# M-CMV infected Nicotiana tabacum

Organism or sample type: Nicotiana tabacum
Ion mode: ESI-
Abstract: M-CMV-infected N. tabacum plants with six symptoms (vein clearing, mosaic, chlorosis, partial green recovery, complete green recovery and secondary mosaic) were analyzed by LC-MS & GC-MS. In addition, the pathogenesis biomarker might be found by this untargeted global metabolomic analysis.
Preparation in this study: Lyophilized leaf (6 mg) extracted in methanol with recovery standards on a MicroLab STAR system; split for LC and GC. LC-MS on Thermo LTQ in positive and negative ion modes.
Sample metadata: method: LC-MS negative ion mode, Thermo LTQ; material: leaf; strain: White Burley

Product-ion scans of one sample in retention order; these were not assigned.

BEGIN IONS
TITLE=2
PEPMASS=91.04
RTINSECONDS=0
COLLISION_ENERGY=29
70.94 1
90.70 100
END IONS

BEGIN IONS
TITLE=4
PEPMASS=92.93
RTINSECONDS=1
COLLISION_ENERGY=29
91.97 7
92.77 100
END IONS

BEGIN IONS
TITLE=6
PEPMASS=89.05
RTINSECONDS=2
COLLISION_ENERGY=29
87.81 6
88.71 100
END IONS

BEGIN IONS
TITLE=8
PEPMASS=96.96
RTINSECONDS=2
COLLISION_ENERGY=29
52.71 4
96.71 100
END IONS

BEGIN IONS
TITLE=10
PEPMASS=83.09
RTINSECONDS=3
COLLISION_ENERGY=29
82.80 100
END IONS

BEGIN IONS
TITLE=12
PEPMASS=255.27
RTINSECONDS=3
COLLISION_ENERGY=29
88.89 5
134.13 4
170.92 4
190.58 4
192.18 7
196.98 7
198.07 3
199.23 8
207.35 6
211.23 24
212.31 4
216.96 4
226.97 2
230.62 8
234.53 4
236.01 8
237.02 38
238.26 2
246.33 8
255.23 100
END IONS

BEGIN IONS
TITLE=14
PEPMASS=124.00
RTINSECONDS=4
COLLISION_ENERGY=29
61.66 100
78.70 7
79.66 75
105.01 4
105.97 7
123.86 42
END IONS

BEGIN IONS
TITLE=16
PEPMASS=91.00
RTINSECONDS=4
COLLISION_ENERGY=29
70.91 1
90.68 100
END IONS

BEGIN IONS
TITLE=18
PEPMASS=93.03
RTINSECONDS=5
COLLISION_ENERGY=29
60.94 1
73.99 1
92.69 100
END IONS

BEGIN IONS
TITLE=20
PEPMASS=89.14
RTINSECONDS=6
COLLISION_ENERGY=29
87.88 5
88.80 100
END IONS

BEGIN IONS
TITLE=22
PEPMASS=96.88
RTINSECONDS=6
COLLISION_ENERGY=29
52.58 3
96.75 100
END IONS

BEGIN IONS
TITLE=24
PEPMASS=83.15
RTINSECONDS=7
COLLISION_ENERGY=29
82.72 100
END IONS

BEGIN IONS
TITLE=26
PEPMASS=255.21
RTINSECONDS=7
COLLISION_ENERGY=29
191.05 4
192.12 9
208.75 7
211.04 15
235.70 4
237.10 62
238.30 16
255.17 100
END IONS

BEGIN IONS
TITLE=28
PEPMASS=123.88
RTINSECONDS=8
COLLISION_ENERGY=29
61.71 100
78.99 15
79.71 72
91.80 15
104.85 13
123.88 84
END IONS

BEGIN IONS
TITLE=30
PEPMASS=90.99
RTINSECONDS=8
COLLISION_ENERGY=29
59.99 1
90.82 100
END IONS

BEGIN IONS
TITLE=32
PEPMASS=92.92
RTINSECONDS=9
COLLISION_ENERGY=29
73.91 1
92.73 100
END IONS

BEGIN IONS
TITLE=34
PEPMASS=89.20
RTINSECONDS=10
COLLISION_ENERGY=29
58.91 100
END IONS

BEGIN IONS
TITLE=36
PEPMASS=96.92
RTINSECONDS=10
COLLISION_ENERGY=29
52.77 3
96.72 100
END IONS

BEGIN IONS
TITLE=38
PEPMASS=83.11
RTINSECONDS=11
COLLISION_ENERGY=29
82.86 100
END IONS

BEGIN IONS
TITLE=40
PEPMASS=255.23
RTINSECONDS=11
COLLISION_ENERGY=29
156.87 2
193.21 3
194.45 8
208.06 5
208.75 3
211.01 38
224.08 3
224.96 3
225.79 3
226.88 5
230.94 12
237.07 54
238.36 6
241.95 27
255.30 100
END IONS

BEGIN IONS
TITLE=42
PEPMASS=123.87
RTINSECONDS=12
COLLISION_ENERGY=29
61.74 100
79.62 86
104.83 5
123.90 60
END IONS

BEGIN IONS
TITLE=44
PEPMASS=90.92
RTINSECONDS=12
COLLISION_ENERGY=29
88.91 1
90.85 100
END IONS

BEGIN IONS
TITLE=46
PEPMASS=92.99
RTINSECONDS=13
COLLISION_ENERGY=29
74.00 1
92.76 100
END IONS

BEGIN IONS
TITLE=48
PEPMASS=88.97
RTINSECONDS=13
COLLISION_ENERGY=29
70.92 1
88.71 100
END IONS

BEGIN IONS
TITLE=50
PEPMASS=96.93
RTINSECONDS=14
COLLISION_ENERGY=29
52.75 2
96.67 100
END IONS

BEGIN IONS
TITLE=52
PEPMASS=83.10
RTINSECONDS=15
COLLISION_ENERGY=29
82.79 100
END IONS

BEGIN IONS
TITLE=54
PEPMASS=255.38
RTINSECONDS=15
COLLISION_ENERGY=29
89.00 3
151.17 3
162.13 9
170.97 3
180.25 2
193.88 3
196.20 6
196.98 3
211.29 5
212.20 10
216.90 6
225.04 10
227.06 10
231.05 6
234.33 3
235.77 6
236.84 40
237.53 9
238.26 4
242.13 7
255.13 100
END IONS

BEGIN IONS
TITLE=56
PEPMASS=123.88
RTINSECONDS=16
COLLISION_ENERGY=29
61.71 100
78.87 7
79.80 61
103.92 5
104.89 11
123.84 56
END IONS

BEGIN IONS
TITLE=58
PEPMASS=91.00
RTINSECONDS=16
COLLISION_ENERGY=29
90.00 9
90.74 100
END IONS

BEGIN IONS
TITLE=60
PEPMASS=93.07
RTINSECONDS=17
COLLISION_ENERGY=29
59.00 1
92.78 100
END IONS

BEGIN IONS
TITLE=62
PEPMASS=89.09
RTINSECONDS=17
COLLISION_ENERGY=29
88.68 100
END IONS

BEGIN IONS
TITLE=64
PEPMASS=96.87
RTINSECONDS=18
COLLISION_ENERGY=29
52.73 5
96.74 100
END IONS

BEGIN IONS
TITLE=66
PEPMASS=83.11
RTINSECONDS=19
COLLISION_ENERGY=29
82.75 100
END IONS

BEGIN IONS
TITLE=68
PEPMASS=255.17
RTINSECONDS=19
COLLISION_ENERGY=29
125.19 7
126.77 9
167.97 2
171.16 3
191.91 4
193.12 11
209.10 7
211.02 15
225.96 4
227.98 6
233.88 3
235.94 10
236.83 56
238.16 6
241.01 6
255.28 100
END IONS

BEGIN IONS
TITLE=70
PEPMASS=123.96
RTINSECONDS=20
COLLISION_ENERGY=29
61.69 100
79.60 69
104.91 6
123.83 55
END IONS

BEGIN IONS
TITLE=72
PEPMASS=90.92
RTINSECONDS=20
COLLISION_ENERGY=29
72.89 1
90.86 100
END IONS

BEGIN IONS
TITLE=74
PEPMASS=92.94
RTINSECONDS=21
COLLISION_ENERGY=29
72.92 1
92.73 100
END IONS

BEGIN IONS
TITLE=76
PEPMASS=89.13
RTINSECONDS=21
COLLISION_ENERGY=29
87.73 4
88.67 100
END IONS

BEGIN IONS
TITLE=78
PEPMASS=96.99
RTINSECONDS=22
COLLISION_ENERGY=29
52.74 5
96.69 100
END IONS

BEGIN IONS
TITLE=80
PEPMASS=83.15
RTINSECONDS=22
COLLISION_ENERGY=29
82.83 100
END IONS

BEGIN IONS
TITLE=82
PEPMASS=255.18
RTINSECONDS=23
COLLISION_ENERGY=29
112.54 3
193.06 6
197.14 6
209.13 9
210.29 5
211.02 9
212.10 3
214.77 3
228.01 2
236.99 34
240.98 5
255.09 100
END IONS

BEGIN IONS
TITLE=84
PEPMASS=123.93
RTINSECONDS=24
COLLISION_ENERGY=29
59.89 7
61.79 100
79.47 65
104.84 15
105.68 5
123.84 73
END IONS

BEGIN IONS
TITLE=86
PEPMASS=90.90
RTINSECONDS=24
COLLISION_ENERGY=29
70.92 1
90.78 100
END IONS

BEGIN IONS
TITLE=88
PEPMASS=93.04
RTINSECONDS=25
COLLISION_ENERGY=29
73.89 1
92.69 100
END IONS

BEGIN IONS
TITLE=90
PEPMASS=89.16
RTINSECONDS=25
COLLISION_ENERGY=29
87.88 4
88.79 100
END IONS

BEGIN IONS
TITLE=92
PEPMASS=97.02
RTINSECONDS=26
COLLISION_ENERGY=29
52.74 4
96.76 100
END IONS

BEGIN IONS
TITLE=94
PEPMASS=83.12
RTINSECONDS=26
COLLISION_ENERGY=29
82.80 100
END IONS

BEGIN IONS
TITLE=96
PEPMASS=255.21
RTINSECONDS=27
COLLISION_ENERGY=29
123.06 9
138.89 4
139.77 3
140.94 5
163.19 14
184.01 4
211.20 12
211.91 14
226.97 4
235.88 20
237.13 62
237.86 7
241.04 6
242.09 6
255.37 100
END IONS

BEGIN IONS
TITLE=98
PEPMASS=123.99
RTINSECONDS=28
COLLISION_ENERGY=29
59.98 6
61.68 100
78.90 19
79.67 50
104.88 16
123.79 39
END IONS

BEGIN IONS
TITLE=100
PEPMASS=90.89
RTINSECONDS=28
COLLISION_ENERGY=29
90.68 100
END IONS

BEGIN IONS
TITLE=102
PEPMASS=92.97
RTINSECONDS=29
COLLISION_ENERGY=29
73.91 1
92.73 100
END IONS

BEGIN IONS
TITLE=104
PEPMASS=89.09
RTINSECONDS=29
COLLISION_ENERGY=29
58.91 1
88.77 100
END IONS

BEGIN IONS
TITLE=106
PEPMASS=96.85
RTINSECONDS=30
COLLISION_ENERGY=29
52.77 2
96.70 100
END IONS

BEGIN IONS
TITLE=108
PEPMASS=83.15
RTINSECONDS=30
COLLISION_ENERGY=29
82.70 100
END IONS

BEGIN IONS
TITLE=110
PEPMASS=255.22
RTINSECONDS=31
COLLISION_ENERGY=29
122.73 5
166.86 6
190.89 5
191.85 4
195.47 3
211.12 9
212.10 5
234.19 3
235.86 19
237.09 58
238.48 6
243.01 6
255.33 100
END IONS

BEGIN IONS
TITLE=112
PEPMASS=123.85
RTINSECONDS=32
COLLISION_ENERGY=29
59.79 6
61.74 100
79.62 89
104.05 8
104.83 8
123.86 56
END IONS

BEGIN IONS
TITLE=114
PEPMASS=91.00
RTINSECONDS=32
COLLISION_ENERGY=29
71.93 1
72.90 1
90.79 100
END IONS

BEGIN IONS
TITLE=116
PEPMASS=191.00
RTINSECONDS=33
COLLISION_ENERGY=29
110.77 100
172.85 41
END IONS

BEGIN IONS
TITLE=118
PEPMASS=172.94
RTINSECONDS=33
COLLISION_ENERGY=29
110.77 59
128.89 100
END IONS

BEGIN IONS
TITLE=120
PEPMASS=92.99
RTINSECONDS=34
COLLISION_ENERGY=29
61.93 1
92.71 100
END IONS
